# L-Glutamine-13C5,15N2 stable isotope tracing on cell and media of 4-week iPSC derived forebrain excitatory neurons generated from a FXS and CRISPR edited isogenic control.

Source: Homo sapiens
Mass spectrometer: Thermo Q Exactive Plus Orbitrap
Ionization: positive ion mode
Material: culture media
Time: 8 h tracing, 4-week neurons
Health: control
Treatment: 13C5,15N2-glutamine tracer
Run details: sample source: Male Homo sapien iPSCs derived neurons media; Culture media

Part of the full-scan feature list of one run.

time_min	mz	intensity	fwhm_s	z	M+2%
12.29	74.097	9.9e6	27	-	-
12.29	130.159	1.8e6	27	-	-
12.31	114.092	1.4e6	66	-	-
12.33	74.097	8.8e6	4	-	-
12.33	116.071	3.1e6	36	-	-
12.40	88.076	6.1e6	19	-	-
12.40	87.092	9.8e5	13	-	-
12.43	360.033	8.9e5	13	1	7
12.45	322.077	1.1e7	13	1	3
12.45	246.181	6.5e6	21	-	-
12.45	344.059	5.4e6	14	1	3
12.45	367.135	2.7e6	11	1	-
12.45	304.066	1.0e6	14	1	-
12.55	147.113	1.7e7	19	1	-
12.55	130.086	1.1e7	19	1	-
12.55	84.081	4.7e6	19	1	-
12.55	153.133	1.0e6	17	-	-
12.55	87.092	9.5e5	22	-	-
12.62	130.159	1.7e6	23	-	-
12.69	100.113	1.2e6	14	-	-
12.72	88.076	6.4e6	26	-	-
12.72	97.076	8.9e5	32	-	-
12.76	74.097	9.2e6	12	-	-
12.81	100.113	1.2e6	23	-	-
12.98	74.097	9.3e6	13	-	-
13.00	181.139	5.7e6	21	-	-
13.03	175.119	5.3e7	24	1	-
13.03	171.149	4.1e6	109	-	-
13.03	116.071	3.1e6	26	-	-
13.03	130.159	1.7e6	26	-	-
13.03	197.101	9.8e5	21	-	-
13.03	87.092	9.8e5	14	-	-
13.05	176.116	8.1e5	23	-	-
13.12	74.097	9.4e6	10	-	-
13.15	123.056	2.9e6	67	-	-
13.17	88.076	6.5e6	9	-	-
13.17	87.092	1.0e6	10	-	-
13.22	74.097	1.1e7	11	-	-
13.22	97.076	9.9e5	57	-	-
13.24	164.067	1.0e6	389	-	-
13.31	88.076	5.7e6	7	-	-
13.34	72.081	3.9e6	122	-	-
13.36	74.097	1.1e7	22	-	-
13.38	111.092	2.4e6	118	-	-
13.38	130.159	1.8e6	22	-	-
13.38	100.113	1.3e6	40	-	-
13.41	112.087	1.3e6	102	-	-
13.50	87.092	1.0e6	17	-	-
13.53	72.081	4.1e6	11	-	-
13.70	130.159	1.8e6	22	-	-
13.70	123.041	1.5e6	399	-	-
13.79	116.071	3.0e6	14	-	-
13.82	88.076	6.4e6	20	-	-
13.82	72.081	4.4e6	23	-	-
13.82	89.108	9.7e5	56	-	-
13.84	171.149	4.0e6	37	-	-
13.96	116.071	2.9e6	12	-	-
13.98	171.149	4.1e6	12	-	-
13.98	130.159	1.7e6	12	-	-
14.01	88.076	5.8e6	9	-	-
14.06	72.081	4.8e6	10	-	-
14.18	171.149	4.0e6	9	-	-
14.18	130.159	1.7e6	10	-	-
14.20	72.081	5.0e6	13	-	-
14.25	116.071	2.9e6	11	-	-
14.32	74.097	1.0e7	19	-	-
14.34	116.071	3.0e6	7	-	-
14.34	98.072	1.0e6	185	1	-
14.39	171.149	4.1e6	10	-	-
14.44	88.076	7.0e6	27	-	-
14.44	111.092	2.5e6	68	-	-
14.44	130.159	1.8e6	17	-	-
14.44	100.113	1.3e6	62	-	-
14.49	74.097	1.0e7	6	-	-
14.61	116.071	3.3e6	13	-	-
14.66	130.159	1.8e6	7	-	-
14.66	87.092	1.1e6	68	-	-
14.78	72.082	6.0e6	7	-	-
14.78	116.071	4.1e6	13	-	-
14.87	74.097	1.1e7	6	-	-
14.90	100.113	1.3e6	9	-	-
14.92	74.097	1.2e7	17	-	-
14.92	88.076	7.2e6	23	-	-
14.92	130.159	1.8e6	22	-	-
14.95	114.067	2.4e6	15	-	-
14.97	104.107	7.9e5	100	-	-
15.04	158.165	2.5e6	17	-	-
15.09	116.071	4.9e6	20	-	-
15.16	88.076	6.7e6	10	-	-
15.16	100.113	1.3e6	28	-	-
15.24	114.067	2.1e6	9	-	-
15.36	88.076	6.9e6	15	-	-
15.36	116.071	5.6e6	12	-	-
15.36	130.159	1.9e6	25	-	-
15.38	114.067	2.2e6	15	-	-
15.46	72.081	7.1e6	49	-	-
15.48	171.149	4.3e6	29	-	-
15.48	111.092	2.2e6	9	-	-
15.53	116.071	6.4e6	35	-	-
15.53	130.159	1.8e6	12	-	-
15.55	158.165	5.9e6	42	-	-
15.58	144.982	8.2e5	19	-	-
15.62	72.081	6.9e6	9	-	-
15.62	114.092	1.6e6	162	-	-
15.72	72.081	8.0e6	20	-	-
15.77	100.113	1.4e6	25	-	-
15.79	88.076	6.1e6	7	-	-
15.82	130.159	1.8e6	13	-	-
15.82	87.092	1.3e6	102	-	-
15.82	144.982	9.1e5	7	-	-
15.82	131.118	7.9e5	10	-	-
15.84	158.165	5.0e6	27	-	-
15.92	88.076	7.1e6	33	-	-
15.94	74.097	1.3e7	12	-	-
15.94	171.149	4.4e6	26	-	-
15.94	100.113	1.3e6	25	-	-
16.01	74.097	1.2e7	13	-	-
16.01	111.092	2.3e6	38	-	-
16.04	72.081	8.4e6	17	-	-
16.16	130.159	1.7e6	6	-	-
16.30	72.081	9.2e6	4	-	-
16.42	130.159	1.8e6	7	-	-
